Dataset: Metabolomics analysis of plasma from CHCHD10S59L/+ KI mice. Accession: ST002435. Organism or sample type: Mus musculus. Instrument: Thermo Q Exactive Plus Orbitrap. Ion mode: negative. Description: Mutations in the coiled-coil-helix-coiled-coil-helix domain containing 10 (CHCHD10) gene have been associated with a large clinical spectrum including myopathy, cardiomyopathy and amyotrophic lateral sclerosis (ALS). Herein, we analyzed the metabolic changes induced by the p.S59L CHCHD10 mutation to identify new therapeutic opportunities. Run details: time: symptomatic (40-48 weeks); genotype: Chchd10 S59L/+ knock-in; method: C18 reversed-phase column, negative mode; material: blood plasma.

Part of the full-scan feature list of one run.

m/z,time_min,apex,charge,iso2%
227.092,8.72,5.0e5,1,-
138.019,8.72,2.0e5,-,-
100.925,8.72,1.8e5,-,-
207.931,8.72,1.2e6,-,-
177.956,8.73,2.7e5,-,-
224.106,8.74,3.9e5,-,-
132.867,8.74,3.6e5,-,-
220.061,8.74,3.5e5,-,-
241.108,8.74,2.1e5,-,-
231.087,8.74,1.8e5,-,-
170.118,8.74,2.6e5,-,-
132.081,8.74,1.7e5,-,-
238.122,8.75,7.0e5,1,27
302.070,8.75,4.2e5,-,-
198.936,8.75,2.0e5,-,-
117.918,8.75,6.0e5,-,-
103.919,8.75,5.7e5,-,-
225.897,8.75,2.6e5,-,-
132.048,8.75,2.1e5,-,-
128.107,8.75,1.8e5,-,-
333.120,8.76,4.0e5,1,-
118.926,8.76,3.6e5,-,-
239.903,8.76,3.0e5,-,-
308.073,8.76,2.4e5,-,-
170.832,8.76,2.4e5,-,-
302.056,8.76,2.3e5,-,-
196.010,8.76,7.7e5,1,9
211.918,8.76,2.8e5,-,-
145.050,8.77,1.2e6,-,-
100.932,8.77,1.9e5,-,-
300.157,8.78,1.0e6,1,4
134.894,8.78,5.9e5,-,-
494.178,8.78,2.8e5,1,-
389.230,8.78,1.8e5,-,-
314.173,8.79,7.6e5,1,5
118.926,8.79,3.4e5,-,-
454.239,8.79,2.8e5,1,-
343.224,8.79,1.8e5,1,-
266.995,8.79,4.5e5,1,-
287.114,8.79,2.7e5,1,-
372.193,8.80,4.4e5,1,-
187.014,8.81,2.1e5,-,-
120.044,8.81,4.2e5,-,-
258.146,8.81,4.0e5,1,-
196.134,8.81,3.0e5,-,-
248.117,8.81,2.5e5,-,-
215.092,8.81,2.1e5,-,-
232.023,8.81,2.1e5,-,-
116.049,8.82,4.9e5,-,-
313.152,8.82,4.6e5,1,-
265.031,8.82,2.4e5,-,-
315.107,8.82,2.0e5,-,-
259.014,8.82,4.8e5,1,-
101.060,8.82,3.1e5,-,-
281.101,8.82,1.8e5,-,-
273.008,8.82,1.0e6,1,-
313.081,8.82,4.9e5,1,-
164.071,8.83,2.2e5,-,-
294.096,8.83,3.1e5,-,-
274.070,8.84,4.9e5,1,-
184.097,8.85,9.7e5,1,-
188.035,8.85,2.9e5,-,-
124.006,8.85,1.9e5,-,-
252.085,8.85,1.8e5,-,-
118.926,8.85,3.1e5,-,-
269.102,8.85,2.9e5,1,-
243.124,8.86,5.6e5,-,-
118.926,8.87,2.7e5,-,-
301.130,8.87,1.8e5,-,-
488.227,8.87,8.7e5,1,-
456.201,8.87,5.8e5,1,-
310.134,8.87,4.8e5,1,-
244.119,8.87,3.7e5,1,-
278.107,8.87,3.7e5,-,-
171.946,8.87,1.8e5,-,-
227.092,8.88,4.6e5,-,-
207.066,8.88,5.5e5,1,-
112.084,8.89,2.9e5,-,-
294.989,8.89,3.0e5,1,-
391.136,8.90,9.8e5,1,-
331.039,8.90,4.1e5,-,-
400.083,8.90,3.2e5,1,-
407.099,8.90,3.2e5,-,-
253.023,8.90,3.1e5,-,-
385.992,8.90,2.0e5,-,-
160.039,8.90,1.9e5,-,-
227.129,8.90,1.8e5,-,-
318.005,8.90,8.5e5,1,-
304.025,8.90,4.0e5,-,-
109.065,8.90,3.8e5,-,-
385.118,8.90,3.4e5,1,-
211.037,8.90,6.3e5,-,-
325.022,8.90,5.3e5,1,-
129.091,8.90,4.9e5,-,-
413.118,8.90,3.7e5,1,-
118.926,8.90,3.2e5,-,-
381.107,8.90,3.1e5,1,-
130.086,8.90,2.1e5,-,-
275.008,8.90,2.1e5,-,-
290.010,8.91,2.8e5,-,-
216.099,8.91,2.3e5,-,-
404.193,8.91,2.0e5,-,-
368.169,8.91,2.2e5,-,-
302.056,8.92,1.8e5,-,-
230.056,8.93,1.7e5,-,-
144.922,8.94,9.9e5,-,-
201.076,8.94,2.3e5,-,-
325.177,8.95,2.0e5,-,-
264.041,8.95,1.7e5,-,-
299.114,8.96,1.8e5,-,-
349.177,8.97,3.4e5,-,-
184.097,8.97,1.0e6,-,-
229.108,8.97,8.1e5,-,-
326.123,8.98,5.2e5,1,-
252.086,8.98,1.8e5,-,-
217.108,8.99,6.9e5,-,-
227.112,8.99,3.7e5,-,-
118.926,8.99,3.5e5,-,-
199.097,8.99,2.7e5,-,-
250.084,8.99,3.0e5,-,-
319.203,8.99,2.0e5,1,-
294.096,9.00,2.8e5,-,-
228.124,9.00,2.4e5,-,-
270.096,9.01,3.2e5,-,-
225.074,9.01,3.3e5,-,-
115.075,9.02,3.9e5,-,-
220.955,9.03,1.1e6,1,-
249.958,9.03,4.1e5,-,-
87.007,9.03,3.7e5,-,-
158.090,9.03,2.3e5,-,-
318.975,9.03,2.1e5,-,-
242.140,9.03,6.5e5,1,-
250.988,9.03,6.3e5,-,-
229.144,9.03,3.3e5,-,-
272.151,9.05,1.9e5,-,-
451.293,9.06,4.8e5,1,-
118.926,9.06,3.6e5,-,-
257.093,9.06,3.7e5,1,-
259.014,9.07,4.3e5,1,-
519.356,9.07,2.8e5,1,-
174.055,9.08,1.2e6,1,-
218.046,9.08,4.3e5,1,-
445.078,9.08,4.2e5,1,-
240.028,9.08,3.9e5,1,-
190.050,9.08,9.0e5,1,-
282.146,9.08,3.3e5,-,-
130.065,9.08,2.2e5,-,-
144.044,9.08,1.9e5,-,-
327.002,9.08,1.8e5,-,-
275.104,9.09,2.9e5,-,-
265.031,9.09,2.7e5,-,-
239.054,9.10,2.0e5,-,-
127.075,9.10,6.6e5,1,-
356.199,9.10,2.1e5,-,-
151.039,9.11,7.5e5,1,-
159.102,9.11,4.1e5,-,-
383.219,9.12,5.6e5,1,-
281.115,9.12,4.7e5,1,-
118.926,9.12,3.0e5,-,-
373.190,9.12,2.6e5,1,29
194.045,9.12,2.5e5,-,-
469.165,9.12,2.1e5,1,-
103.919,9.12,5.0e5,-,-
231.124,9.12,2.0e5,-,-
377.209,9.13,1.8e5,1,-
218.082,9.14,9.0e5,1,-
273.008,9.14,3.6e5,-,-
230.140,9.14,2.2e5,-,-
373.177,9.14,2.0e5,1,-
419.170,9.15,2.9e5,1,-
241.119,9.15,2.8e5,-,-
347.136,9.16,9.0e5,1,4
369.117,9.16,2.0e5,-,-
198.113,9.17,1.1e6,1,-
457.166,9.17,2.0e5,-,-
371.219,9.18,6.9e5,1,-
361.191,9.18,2.4e5,1,30
160.076,9.19,5.5e5,1,-
212.129,9.19,3.0e5,-,-
272.055,9.19,1.0e6,1,-
398.230,9.19,5.5e5,1,-
224.129,9.19,2.4e5,1,-
340.042,9.19,1.8e5,-,-
465.309,9.20,1.1e6,1,5
283.167,9.20,1.1e6,1,-
310.167,9.21,2.9e5,1,-
304.081,9.21,2.4e5,-,-
228.124,9.21,9.4e5,1,-
210.150,9.21,2.8e5,-,-
322.128,9.22,2.4e5,1,-
183.066,9.22,1.9e5,-,-
201.113,9.24,5.7e5,1,-
229.108,9.24,4.8e5,1,-
197.081,9.25,2.8e5,-,-
242.140,9.26,1.2e6,1,-
198.149,9.26,6.5e5,1,-
357.204,9.26,5.1e5,1,-
118.926,9.26,3.3e5,-,-
310.128,9.26,2.4e5,-,-
257.103,9.26,9.1e5,1,-
